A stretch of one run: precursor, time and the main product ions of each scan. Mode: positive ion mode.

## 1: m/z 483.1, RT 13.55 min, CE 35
[335.0, 999 | 442.0, 105 | 336.0, 58 | 441.0, 37]

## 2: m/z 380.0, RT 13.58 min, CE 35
[312.0, 999 | 311.0, 423 | 310.0, 182 | 313.1, 125 | 359.9, 80 | 361.2, 35]

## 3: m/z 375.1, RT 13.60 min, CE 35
[308.0, 999 | 188.0, 52]

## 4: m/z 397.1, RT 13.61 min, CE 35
[210.1, 999 | 379.8, 48 | 292.1, 41 | 335.8, 30]

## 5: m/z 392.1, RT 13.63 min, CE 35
[149.0, 999 | 278.9, 413 | 230.1, 235 | 167.0, 230 | 285.0, 228 | 328.9, 181 | 372.9, 180 | 260.6, 146 | 346.9, 141 | 329.9, 120 | 374.0, 112 | 348.0, 96 | 286.1, 76 | 204.9, 70 | 150.0, 59 | 374.9, 56 | 188.1, 49 | 331.0, 47]

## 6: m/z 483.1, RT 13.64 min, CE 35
[334.9, 999 | 442.0, 128 | 335.9, 51 | 441.0, 44 | 272.9, 26]

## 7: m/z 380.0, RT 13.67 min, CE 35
[311.9, 999 | 311.0, 412 | 309.9, 161 | 312.9, 132 | 359.9, 110 | 249.0, 44 | 232.1, 39]

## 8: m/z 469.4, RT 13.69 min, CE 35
[320.0, 999 | 350.9, 863 | 321.1, 839 | 451.0, 540 | 450.1, 456 | 424.0, 279 | 318.9, 249 | 452.0, 229 | 425.0, 224 | 402.7, 199 | 350.0, 180 | 322.1, 172 | 393.8, 164 | 210.1, 157 | 426.1, 154 | 283.1, 142 | 394.5, 141 | 426.8, 128]

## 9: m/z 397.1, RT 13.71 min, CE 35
[210.1, 999 | 292.0, 70 | 380.0, 69 | 336.0, 57 | 248.1, 21]

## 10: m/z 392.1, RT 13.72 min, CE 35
[149.0, 999 | 278.9, 312 | 167.0, 235 | 260.6, 216 | 230.2, 156 | 347.0, 92 | 374.0, 84 | 328.9, 78 | 285.0, 75 | 373.0, 72 | 330.0, 65 | 291.2, 63 | 150.1, 45 | 286.0, 41 | 284.4, 40 | 331.1, 35 | 280.0, 30 | 273.2, 29]

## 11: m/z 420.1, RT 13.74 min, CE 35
[363.1, 999 | 244.1, 353 | 364.1, 127 | 345.1, 100 | 303.1, 92 | 286.1, 83 | 232.1, 70 | 399.1, 57 | 187.1, 53 | 291.2, 40 | 346.0, 33 | 401.0, 31 | 245.1, 30 | 402.0, 30 | 384.1, 28 | 290.1, 28 | 273.2, 27 | 271.2, 26]

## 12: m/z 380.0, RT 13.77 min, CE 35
[312.0, 999 | 311.0, 386 | 310.0, 250 | 249.0, 145 | 313.0, 109 | 360.0, 39 | 361.1, 22]

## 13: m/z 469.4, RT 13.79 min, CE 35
[351.0, 999 | 350.0, 484 | 235.1, 376 | 352.0, 295 | 451.1, 196 | 449.4, 182 | 321.2, 162 | 452.0, 153 | 182.1, 126 | 425.3, 121 | 422.9, 120 | 447.7, 118 | 450.1, 116 | 433.1, 112 | 349.4, 109 | 426.8, 107 | 407.2, 97 | 322.0, 96]

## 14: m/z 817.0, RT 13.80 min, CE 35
[440.0, 999 | 437.9, 422 | 442.0, 380 | 345.9, 184 | 441.1, 169 | 533.9, 152 | 457.5, 109 | 344.0, 108 | 532.0, 97 | 439.0, 77 | 242.1, 72 | 619.1, 65 | 348.1, 64 | 536.0, 50 | 459.6, 46 | 342.1, 43 | 244.1, 42 | 444.1, 40]

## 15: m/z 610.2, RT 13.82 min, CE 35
[448.2, 999 | 397.2, 993 | 577.3, 253 | 398.3, 242 | 449.2, 202 | 195.2, 138 | 365.2, 107 | 578.3, 102 | 436.3, 99 | 368.3, 96 | 236.2, 72 | 366.2, 45 | 348.4, 40 | 369.3, 40 | 399.4, 32 | 592.3, 32 | 450.2, 31 | 437.2, 27]

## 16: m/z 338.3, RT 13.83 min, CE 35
[207.1, 999 | 132.1, 849 | 176.2, 105 | 297.2, 88 | 320.0, 73 | 208.1, 54 | 321.0, 51 | 133.1, 49 | 151.1, 35 | 130.2, 34 | 291.1, 32 | 319.0, 26 | 293.1, 25 | 296.0, 20]

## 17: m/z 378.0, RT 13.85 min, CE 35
[310.0, 999 | 309.2, 275 | 311.1, 128 | 308.1, 51 | 361.2, 24 | 360.2, 23]

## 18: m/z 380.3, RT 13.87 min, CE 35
[249.1, 999 | 312.0, 906 | 311.0, 428 | 309.9, 109 | 313.0, 106 | 250.1, 52 | 173.1, 42 | 362.1, 23]

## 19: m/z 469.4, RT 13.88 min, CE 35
[338.1, 999 | 351.0, 522 | 235.2, 385 | 349.9, 341 | 352.1, 337 | 182.1, 288 | 450.2, 286 | 451.9, 224 | 176.2, 213 | 424.1, 176 | 339.1, 168 | 369.6, 143 | 423.1, 141 | 383.1, 127 | 451.2, 122 | 427.7, 116 | 368.5, 115 | 336.9, 113]

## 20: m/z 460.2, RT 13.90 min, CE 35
[331.1, 999 | 442.1, 374 | 268.1, 370 | 313.2, 277 | 332.1, 135 | 385.2, 117 | 314.3, 106 | 286.2, 95 | 185.1, 79 | 403.3, 78 | 443.3, 75 | 269.1, 74 | 258.1, 44 | 311.2, 43 | 373.0, 38 | 182.1, 34 | 270.3, 26 | 367.2, 25]

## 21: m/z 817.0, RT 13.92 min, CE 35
[440.0, 999 | 438.0, 438 | 442.0, 365 | 346.0, 179 | 533.9, 163 | 441.0, 127 | 439.1, 109 | 344.1, 88 | 242.2, 80 | 619.1, 74 | 457.6, 71 | 348.0, 68 | 532.0, 63 | 536.0, 57 | 455.5, 49 | 443.1, 43 | 456.7, 31 | 621.1, 29]

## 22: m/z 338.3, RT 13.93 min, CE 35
[207.0, 999 | 132.0, 791 | 176.2, 256 | 291.1, 85 | 208.0, 78 | 133.1, 74 | 297.0, 57 | 151.2, 54 | 320.0, 41 | 130.2, 28 | 319.2, 26 | 293.1, 25 | 321.1, 21]

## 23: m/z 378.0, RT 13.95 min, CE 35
[309.9, 999 | 309.2, 287 | 310.9, 136 | 308.0, 59]

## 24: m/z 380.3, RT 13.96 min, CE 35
[312.0, 999 | 249.1, 777 | 311.0, 543 | 309.9, 129 | 313.0, 110 | 250.1, 49 | 173.2, 31]

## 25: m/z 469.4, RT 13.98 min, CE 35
[374.3, 999 | 338.1, 794 | 235.2, 639 | 375.2, 576 | 383.3, 478 | 451.0, 471 | 452.0, 459 | 421.9, 390 | 450.0, 381 | 423.0, 363 | 271.2, 352 | 342.4, 283 | 306.2, 268 | 320.1, 266 | 424.0, 261 | 453.1, 249 | 425.2, 242 | 375.9, 233]

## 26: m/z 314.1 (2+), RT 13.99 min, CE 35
[369.1, 999 | 130.0, 753 | 305.8, 711 | 498.1, 687 | 249.7, 663 | 282.7, 390 | 305.1, 161 | 276.7, 153 | 370.2, 140 | 499.0, 112 | 371.0, 111 | 538.1, 108 | 240.7, 94 | 250.7, 90 | 269.3, 77 | 273.5, 67 | 306.8, 67 | 131.0, 64]

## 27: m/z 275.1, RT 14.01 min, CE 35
[232.8, 999 | 257.0, 660 | 257.9, 484 | 229.2, 391 | 190.8, 345 | 265.3, 320 | 234.0, 220 | 255.9, 182 | 253.3, 156 | 185.1, 146 | 217.1, 137 | 230.3, 132 | 201.8, 112 | 261.2, 106 | 186.1, 104 | 209.5, 100 | 231.2, 93 | 211.4, 89]

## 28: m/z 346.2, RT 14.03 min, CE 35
[231.1, 999 | 232.1, 110 | 285.2, 85 | 303.2, 22]

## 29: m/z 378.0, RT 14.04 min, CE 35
[310.0, 999 | 309.2, 214 | 311.0, 123 | 308.1, 47]

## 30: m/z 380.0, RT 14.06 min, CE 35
[311.9, 999 | 311.0, 440 | 310.0, 172 | 312.9, 115 | 249.1, 95]

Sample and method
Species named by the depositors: Lotus japonicus
Mass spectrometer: LTQ-FT (Thermo Fisher Scientific)
This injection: tissue: stem; ecotype: B-129; organism: Lotus japonicus
Data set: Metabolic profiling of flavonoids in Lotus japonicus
